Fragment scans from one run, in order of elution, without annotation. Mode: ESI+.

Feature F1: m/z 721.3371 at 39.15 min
666.485 999
184.072 645
542.488 428
226.951 405
177.089 193
430.904 184
310.920 161
577.518 161
399.168 156
543.498 156
158.964 143
583.494 143
146.983 129
667.486 120

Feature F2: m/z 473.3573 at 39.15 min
471.339 999
130.103 899
197.074 866
215.085 866
137.011 799
470.368 799
121.072 766
155.065 766
177.102 733
188.062 699
377.195 699
156.086 666
226.947 666
303.103 666

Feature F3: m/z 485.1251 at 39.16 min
224.063 999
223.061 920
445.280 683
373.229 657
138.044 605
209.037 579
223.026 579
259.056 552
282.058 552
300.061 552
482.820 552
158.973 526
177.086 526
283.052 526

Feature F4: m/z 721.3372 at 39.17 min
666.484 999
542.490 734
184.073 689
177.089 316
685.436 310
577.521 285
146.982 247
226.951 228
105.034 196
667.482 196
400.166 171
203.180 164
252.096 158
385.164 158

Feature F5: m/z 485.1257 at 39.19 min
224.058 999
223.064 922
217.125 884
226.065 884
301.054 845
453.800 845
100.079 807
300.069 807
482.220 807
145.992 768
359.775 768
399.272 768
176.995 730
207.038 730

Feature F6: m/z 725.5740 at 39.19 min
666.487 999
542.494 728
543.494 698
667.490 491
146.981 316
722.324 316
685.436 222
723.326 158
520.512 145
721.323 136
311.273 121
668.489 113
344.230 109
184.074 96

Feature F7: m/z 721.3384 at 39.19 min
666.481 999
542.494 877
184.076 607
667.488 355
226.951 300
177.090 294
146.983 251
543.489 208
345.128 202
362.927 202
164.009 172
359.719 172
666.610 172
430.938 165

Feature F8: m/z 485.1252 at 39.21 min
482.226 999
176.993 920
225.065 841
146.014 710
253.151 683
295.243 657
301.053 605
172.101 578
125.110 526
282.067 526
195.009 500
299.083 447
128.955 421
302.059 421

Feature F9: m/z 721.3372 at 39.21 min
666.481 999
184.075 517
177.089 355
542.487 316
543.496 278
226.952 193
667.490 158
577.520 139
242.928 127
578.546 123
340.303 100
362.930 100
293.179 96
209.189 93

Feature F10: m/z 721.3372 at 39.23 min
666.479 999
184.073 741
542.488 568
226.948 310
178.097 148
577.517 148
158.965 144
177.088 144
146.982 140
667.481 136
294.944 133
399.176 122
359.251 118
622.452 107

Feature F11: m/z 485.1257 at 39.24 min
300.068 999
120.967 908
385.266 787
225.074 727
176.997 696
283.049 696
440.245 666
446.297 666
482.257 666
315.148 636
149.046 605
226.959 605
245.190 605
292.237 605

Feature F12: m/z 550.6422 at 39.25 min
270.281 999
485.110 849
421.277 699
548.608 699
193.126 599
487.379 599
134.998 574
369.700 574
486.111 574
481.350 549
232.071 524
485.204 524
226.950 500
332.223 500

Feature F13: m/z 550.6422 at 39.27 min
311.294 999
298.346 948
226.952 922
485.114 896
387.283 743
486.113 666
265.964 589
411.250 589
439.248 589
226.259 563
298.308 563
409.299 563
344.213 538
463.281 538

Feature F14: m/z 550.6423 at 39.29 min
548.613 999
298.355 865
296.331 732
147.000 688
547.386 666
132.090 555
411.311 555
135.077 533
164.005 533
264.272 533
264.926 511
270.280 511
548.172 511
419.993 488

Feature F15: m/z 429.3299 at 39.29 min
158.965 999
226.950 323
351.911 131
139.111 116
293.149 116
259.078 111
309.277 111
426.981 101

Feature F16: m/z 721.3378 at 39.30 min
666.482 999
542.488 730
177.088 372
667.487 240
146.982 226
226.954 217
184.075 207
242.925 189
578.528 184
520.525 179
345.134 127
279.119 123
179.148 108
543.486 108

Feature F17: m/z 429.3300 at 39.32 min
158.963 999
226.949 219
343.282 129
311.297 120
90.977 107
267.267 107
82.928 103
171.033 98
176.975 98
227.946 98
153.100 85
312.299 85
427.298 80

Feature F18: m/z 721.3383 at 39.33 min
666.482 999
542.492 609
184.074 350
226.951 190
146.980 183
177.089 183
667.487 167
345.134 144
399.175 124
244.922 118
337.299 118
242.925 115
577.518 92
578.509 92

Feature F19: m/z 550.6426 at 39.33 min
547.370 999
548.611 294
410.271 282
123.928 270
407.244 270
528.613 258
548.290 258
146.976 247
268.116 247
311.330 247
307.111 235
435.344 235
442.249 235
482.270 235

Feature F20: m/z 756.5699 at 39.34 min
184.074 999
146.982 243
697.477 149
361.269 138
698.484 108
362.279 98
573.487 79
226.954 69
699.496 57
551.501 55
392.295 54
574.492 54
95.087 52
615.577 51

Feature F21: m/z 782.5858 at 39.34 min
184.075 999
146.982 244
226.953 124
599.502 112
723.498 95
362.923 90
361.270 72
724.501 63
577.533 59
388.292 55
227.952 54
389.303 49
600.503 49
430.909 47

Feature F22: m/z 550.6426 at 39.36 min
547.383 999
296.340 934
548.451 934
268.188 902
176.151 806
491.126 806
514.475 806
326.120 773
184.074 677
357.235 677
485.402 677
209.083 644
270.279 644
380.322 644

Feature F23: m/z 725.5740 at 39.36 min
666.484 999
667.488 437
542.492 428
543.494 211
722.333 206
146.982 198
226.951 165
668.491 125
723.336 105
337.280 88
686.444 83
279.269 81
685.441 77
544.498 72

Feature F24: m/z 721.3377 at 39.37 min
666.484 999
184.074 610
542.492 610
226.951 222
242.925 217
337.276 153
158.967 134
600.293 116
200.956 111
435.328 111
177.092 106
265.998 106
305.382 106
367.296 106

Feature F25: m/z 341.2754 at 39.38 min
184.070 999
96.078 416
237.245 366
178.975 316
124.998 283
264.272 266

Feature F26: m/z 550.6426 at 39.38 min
298.350 999
547.383 885
283.271 713
548.562 713
548.612 685
314.376 657
389.312 657
536.136 657
226.952 628
387.282 628
388.285 628
547.828 628
548.940 628
143.081 599

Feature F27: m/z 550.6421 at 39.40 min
387.294 999
548.356 880
298.347 618
159.059 595
175.158 595
106.085 523
299.361 523
501.156 523
548.023 523
261.108 500
270.286 500
136.072 476
202.170 476
227.199 476

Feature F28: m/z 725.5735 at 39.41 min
666.483 999
542.489 627
667.486 335
543.492 290
146.983 164
226.953 123
668.497 123
363.287 116
184.077 96
685.438 96
722.342 96
158.965 87
390.266 82
723.328 71

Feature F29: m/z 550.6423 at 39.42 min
298.345 999
547.374 361
548.609 308
307.226 287
481.376 276
504.821 276
252.164 255
403.035 255
132.985 234
219.107 234
265.965 234
491.306 234
184.071 223
283.002 212

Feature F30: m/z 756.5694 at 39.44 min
184.074 999
146.982 315
573.488 177
697.483 170
361.275 113
362.278 105
698.490 104
392.291 59
552.511 56
574.493 56
307.299 48
378.905 47
551.500 46
226.951 42

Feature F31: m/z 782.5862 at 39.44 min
184.074 999
146.981 253
723.494 129
361.276 75
599.501 75
226.953 70
362.925 70
387.290 68
577.521 66
430.911 60
724.507 56
600.512 54
725.569 52
601.517 41

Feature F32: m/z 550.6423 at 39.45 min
548.609 999
298.346 903
548.347 576
548.660 519
184.072 500
498.116 480
481.279 461
169.994 442
264.925 442
398.223 442
226.947 423
227.094 423
545.986 423
270.279 403

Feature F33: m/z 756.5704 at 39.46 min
184.074 999
146.982 302
697.480 226
573.485 120
361.275 104
362.281 74
574.490 70
698.480 68
185.076 55
551.508 55
158.963 42
124.998 41
500.304 39
666.485 38

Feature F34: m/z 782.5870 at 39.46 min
184.073 999
146.982 405
226.952 172
723.487 152
362.926 104
599.500 98
724.496 89
363.282 74
124.999 66
185.075 66
600.511 66
430.908 65
389.306 62
361.276 54

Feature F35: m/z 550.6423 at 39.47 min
548.605 999
298.351 937
548.428 905
443.115 843
264.282 780
442.291 780
145.965 718
482.550 718
483.476 718
519.452 718
419.183 687
547.316 687
547.583 687

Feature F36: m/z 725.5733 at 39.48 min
666.483 999
667.485 505
542.490 408
543.499 379
226.953 207
668.487 170
184.072 126
337.274 92
146.983 85
524.275 78
685.430 66
423.303 63
97.067 61
312.071 61

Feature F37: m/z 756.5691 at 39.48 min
184.074 999
146.982 423
697.476 190
573.491 156
362.277 136
361.274 127
226.954 104
725.557 72
698.483 70
551.505 61
185.082 58
124.999 56
362.915 55
666.475 55

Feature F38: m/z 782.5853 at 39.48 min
184.074 999
146.983 439
723.497 170
599.500 148
577.518 125
724.498 87
226.954 82
361.277 79
373.204 56
600.497 56
362.929 51
387.290 51
341.263 49
384.046 48

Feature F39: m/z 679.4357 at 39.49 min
184.074 999
226.953 556
185.078 242
311.246 141
677.497 141
677.467 121
363.928 105
264.272 101
509.051 101
186.073 97
300.675 93
336.919 93
158.962 89
200.945 89

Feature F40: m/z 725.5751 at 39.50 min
666.482 999
667.491 609
542.492 589
543.489 265
146.981 200
668.491 145
184.073 142
363.285 132
685.431 125
430.911 115
686.442 107
158.962 92
226.953 87
305.277 85

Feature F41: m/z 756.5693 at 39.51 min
184.074 999
146.982 323
697.475 151
573.486 140
361.273 105
698.479 67
362.281 60
185.076 59
551.505 56
699.492 50
294.321 35
226.953 30
725.562 29
500.315 27

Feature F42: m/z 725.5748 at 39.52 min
666.485 999
542.488 564
667.483 383
543.492 196
146.981 166
668.493 100
226.950 81
337.272 70
184.073 68
520.502 67
362.929 65
363.288 65
669.495 65
335.255 55

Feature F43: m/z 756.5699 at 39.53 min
184.073 999
146.982 335
697.478 268
361.273 176
573.488 83
698.483 60
226.952 46
551.502 45
185.078 40
204.183 39
362.276 39
123.116 35
542.494 31
666.487 31

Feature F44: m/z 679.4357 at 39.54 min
184.073 999
226.950 329
185.078 284
362.930 221
311.254 189
158.958 162
228.959 158
343.216 149
677.398 140
677.478 140
546.251 122
124.997 117
135.001 108
374.282 104

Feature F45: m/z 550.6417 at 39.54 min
298.346 999
299.349 369
296.324 345
123.117 321
119.085 309
270.276 309
453.275 297
535.538 274
394.310 262
507.415 262
160.086 250
170.968 250
415.239 250
485.358 250

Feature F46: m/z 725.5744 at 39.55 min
666.482 999
542.492 672
667.490 410
146.981 250
543.495 224
363.286 221
184.073 131
685.419 113
668.483 90
335.263 88
362.920 77
226.946 75
441.292 75
364.261 70

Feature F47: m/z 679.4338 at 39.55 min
184.074 999
226.954 500
185.077 349
158.963 172
186.076 172
362.931 142
393.296 142
677.486 124
311.254 115
395.380 111
666.477 106
393.323 102
327.225 97
377.273 97

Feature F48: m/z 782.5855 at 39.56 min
184.074 999
146.982 467
723.493 179
361.272 157
724.498 147
599.499 143
430.919 113
226.950 104
600.506 96
362.928 64
387.284 62
698.518 61
389.306 59
420.317 59

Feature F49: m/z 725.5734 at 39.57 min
666.486 999
542.490 811
667.484 724
146.982 526
226.950 282
543.492 279
363.290 223
184.078 167
668.481 150
362.929 118
337.273 111
164.007 104
364.266 101
685.437 101

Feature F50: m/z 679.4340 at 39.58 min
184.073 999
185.077 341
226.953 244
677.462 183
392.315 126
362.916 111
542.480 93
529.391 90
255.942 79
369.200 79
184.105 75
329.233 75
434.184 75
677.401 75

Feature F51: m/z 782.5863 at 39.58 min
184.074 999
146.981 601
599.504 314
723.499 236
226.952 214
362.926 142
185.075 118
724.505 118
361.278 106
577.513 76
378.895 68
387.287 64
500.304 64
373.213 62

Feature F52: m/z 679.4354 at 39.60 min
184.073 999
226.949 169
677.475 142
124.995 109
677.408 93
542.515 79
106.953 76
511.247 76
270.979 73
363.939 69
430.918 69
558.390 69
63.922 66
311.253 66

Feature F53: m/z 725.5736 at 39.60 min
666.485 999
542.488 606
667.488 420
543.492 343
146.983 205
363.287 194
337.275 136
362.925 131
668.492 129
184.078 113
113.130 100
339.293 100
158.965 97
685.430 94

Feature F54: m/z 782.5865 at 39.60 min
184.074 999
146.982 438
599.500 221
723.489 204
226.950 128
361.273 111
600.504 101
724.496 95
362.925 90
239.242 67
185.074 62
601.509 62
388.291 56
430.905 56

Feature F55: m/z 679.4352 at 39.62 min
184.073 999
677.476 383
226.950 364
183.959 141
401.228 136
375.152 126
619.360 116
121.105 112
339.136 107
377.300 107
676.321 107
269.204 102
341.303 102
566.873 102

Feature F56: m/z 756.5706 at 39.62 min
184.074 999
146.981 400
573.483 146
361.272 115
362.280 113
551.506 103
697.476 102
698.475 100
164.994 49
574.490 41
552.508 39
226.951 35
392.286 30
500.309 30

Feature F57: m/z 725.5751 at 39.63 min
666.483 999
542.486 592
543.492 275
146.982 229
667.496 224
668.488 151
226.951 136
206.055 134
184.075 115
363.282 102
397.280 100
666.584 88
685.438 85
577.359 73

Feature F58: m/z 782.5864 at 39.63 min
184.074 999
146.982 674
599.503 336
723.497 287
226.951 252
600.499 203
724.500 141
430.910 125
361.279 113
418.311 72
577.518 72
725.497 70
362.926 65
388.296 61

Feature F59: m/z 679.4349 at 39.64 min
184.073 999
226.953 350
677.482 243
158.964 210
270.978 187
185.075 168
362.924 140
150.133 126
325.208 121
677.394 121
215.149 117
132.987 112
344.244 112
677.585 112

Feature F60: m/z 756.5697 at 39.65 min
184.074 999
146.982 464
573.483 179
697.480 148
551.505 81
698.484 81
185.077 66
392.293 58
361.276 55
362.275 43
552.496 43
363.281 43
226.954 38
574.488 37

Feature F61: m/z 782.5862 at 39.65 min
184.074 999
146.982 321
723.492 305
599.501 252
226.952 188
725.491 102
361.269 93
724.489 93
389.307 79
723.569 78
393.291 76
509.190 64
158.963 62
600.502 62

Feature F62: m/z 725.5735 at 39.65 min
666.486 999
542.486 464
667.489 427
543.488 230
226.955 125
146.981 123
668.497 102
184.073 100
158.965 95
374.300 95
544.498 95
337.276 74
363.288 70
247.245 58

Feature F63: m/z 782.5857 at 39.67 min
184.073 999
146.981 404
723.500 229
724.500 169
599.502 162
226.952 132
577.523 119
361.276 112
600.494 86
147.986 72
430.922 69
780.599 64
164.989 60
721.500 60

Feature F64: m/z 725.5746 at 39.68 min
666.480 999
542.488 725
667.487 661
543.493 310
184.071 194
363.290 166
146.983 141
685.427 113
542.424 97
520.507 91
544.491 86
337.270 75
372.952 75
668.488 75

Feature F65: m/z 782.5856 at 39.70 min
184.074 999
146.981 348
723.490 183
724.499 131
599.499 107
226.950 97
387.291 82
430.919 56
362.927 55
600.500 52
725.504 52
577.514 50
478.309 43
373.212 42

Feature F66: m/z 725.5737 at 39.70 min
666.480 999
542.488 692
667.483 425
543.499 216
184.072 211
668.490 209
146.981 178
337.274 122
226.952 118
685.428 115
587.539 89
362.917 84
158.963 82
271.152 82

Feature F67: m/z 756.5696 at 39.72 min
184.073 999
146.982 469
697.478 226
573.480 158
551.508 119
362.277 109
361.273 105
574.488 69
725.567 50
666.486 44
698.484 40
98.986 38
393.300 36
726.577 36

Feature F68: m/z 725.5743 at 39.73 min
666.486 999
542.494 551
667.488 382
543.493 310
184.073 286
685.440 226
226.953 196
146.983 138
164.003 117
373.209 117
697.529 111
668.480 90
520.509 84
666.586 84

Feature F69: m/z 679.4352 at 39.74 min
184.074 999
677.407 320
226.953 254
677.485 215
185.082 197
409.156 136
135.008 109
542.484 109
534.324 105
149.032 101
288.166 96
395.320 96
146.981 92
213.159 92

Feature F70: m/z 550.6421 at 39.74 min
270.282 999
419.183 756
311.296 707
257.114 585
325.113 585
423.144 585
389.300 536
417.966 536
478.814 536
541.614 536
164.000 512
423.107 512
120.090 487
393.295 487

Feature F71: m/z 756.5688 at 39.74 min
184.074 999
146.981 557
697.476 236
361.274 170
573.486 159
698.476 83
551.500 81
574.490 68
362.278 51
362.926 50
185.079 45
269.229 39
699.494 39
226.957 32

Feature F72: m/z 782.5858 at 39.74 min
184.073 999
146.981 343
599.505 171
226.952 145
724.491 117
723.486 94
387.294 74
577.512 55
600.493 50
430.913 42
362.278 41
185.078 40
578.508 40
725.504 40

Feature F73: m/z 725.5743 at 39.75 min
666.479 999
542.490 599
667.485 466
543.495 449
146.982 235
226.951 191
363.286 136
685.433 122
364.296 119
337.273 116
131.079 98
228.949 93
187.152 90
271.148 70

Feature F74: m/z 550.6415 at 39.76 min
419.182 999
298.350 857
325.127 693
263.129 632
547.407 591
491.213 510
136.089 489
387.290 489
134.998 469
510.276 469
297.326 449
319.266 449
518.899 449
346.228 428

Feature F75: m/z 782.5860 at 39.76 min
184.073 999
146.982 540
723.495 411
599.506 186
600.506 137
226.952 111
362.928 109
430.910 85
724.500 83
124.999 67
388.296 60
373.205 56
725.496 54
361.273 53

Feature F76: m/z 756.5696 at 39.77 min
184.073 999
146.981 428
697.475 195
551.505 116
361.273 112
573.480 97
698.483 94
362.274 90
574.487 63
725.559 49
185.077 47
577.526 46
666.481 36
164.992 34

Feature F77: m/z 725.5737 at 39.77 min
666.484 999
542.489 491
667.489 348
226.952 297
184.071 268
543.498 230
146.983 166
685.443 153
363.285 150
307.216 109
183.132 102
409.160 102
521.532 99
337.278 93

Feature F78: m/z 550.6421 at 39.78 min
419.187 999
119.086 887
298.354 564
548.607 451
111.046 419
548.134 403
273.232 387
123.077 371
129.987 371
179.044 355
198.091 355
244.266 355
505.357 355
513.902 355

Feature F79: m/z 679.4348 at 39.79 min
184.074 999
226.952 446
677.404 245
273.174 181
200.953 165
122.093 133
219.177 133
265.155 133
362.923 127
430.906 122
270.979 117
301.185 117
82.058 112
98.984 112

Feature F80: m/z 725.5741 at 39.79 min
666.485 999
542.493 509
146.980 344
667.486 264
543.496 173
685.427 171
373.208 168
226.950 149
338.262 124
363.287 121
279.272 116
184.074 99
697.533 77
199.094 72

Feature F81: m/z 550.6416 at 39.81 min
119.086 999
419.189 878
298.350 827
325.122 706
311.290 551
133.060 482
261.146 448
169.060 431
277.160 431
548.356 431
251.090 413
275.237 413
347.194 413
90.976 396

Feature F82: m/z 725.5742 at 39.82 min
666.484 999
542.492 849
667.488 659
146.983 346
685.450 233
543.493 203
184.074 193
686.421 130
587.541 123
373.218 110
668.497 100
667.591 93
341.167 83
215.143 80

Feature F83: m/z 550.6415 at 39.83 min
119.086 999
298.344 469
419.186 460
548.608 243
270.252 208
485.349 208
548.411 208
518.410 200
211.034 191
324.946 182
413.155 182
530.384 182
205.123 174
259.975 174

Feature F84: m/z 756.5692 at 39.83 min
184.074 999
146.982 347
573.486 179
697.479 159
698.478 108
361.275 103
551.506 76
392.290 41
500.306 39
574.488 38
362.277 37
441.235 35
107.085 34
269.224 34

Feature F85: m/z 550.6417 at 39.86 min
419.184 999
119.084 933
133.064 605
298.345 394
197.980 355
547.921 355
294.307 342
409.140 316
522.356 316
345.234 302
424.798 302
476.485 302
548.391 302
120.967 289

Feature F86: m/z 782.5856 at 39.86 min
184.074 999
146.982 539
599.502 296
723.490 242
373.209 141
226.953 105
724.493 101
600.504 98
577.515 92
374.209 79
361.273 71
467.247 67
121.100 64
601.501 56

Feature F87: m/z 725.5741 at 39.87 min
666.481 999
542.492 494
146.982 279
667.484 265
668.491 186
520.508 152
373.212 150
337.271 147
543.498 125
226.950 111
685.439 100
363.290 88
317.206 84
364.261 79

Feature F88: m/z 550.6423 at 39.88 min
419.187 999
119.087 953
133.067 538
325.116 507
298.344 476
129.059 446
135.005 446
348.199 415
381.346 384
460.235 369
134.067 353
446.251 353
193.056 338
103.052 323

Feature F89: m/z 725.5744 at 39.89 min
666.484 999
542.490 502
667.485 434
543.493 357
226.951 291
146.980 244
184.071 226
685.441 187
158.963 119
668.495 119
363.287 104
362.917 95
305.878 86
437.186 86

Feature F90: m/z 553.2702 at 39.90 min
550.628 999
551.631 738
419.187 91
420.186 49
298.343 44
299.354 24

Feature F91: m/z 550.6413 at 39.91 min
119.086 999
419.185 700
263.130 444
133.063 307
421.194 248
298.348 239
339.726 230
120.088 205
498.236 205
165.098 196
285.119 196
375.326 196
547.417 188
106.949 179

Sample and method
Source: Homo sapiens
Mass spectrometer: maXis
Study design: Sputum samples from people with cystic fibrosis are compared with samples from non-CF (healthy) individuals by LC-MS/MS on a maXis instrument. The design supports a comparison of disease groups.
Sample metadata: method: maXis instrument, HPLC; material: sputum; clinical group: cystic fibrosis
Data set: CF sputum HPLC CF v non-CF maxis
Keywords: Cystic Fibrosis
MassIVE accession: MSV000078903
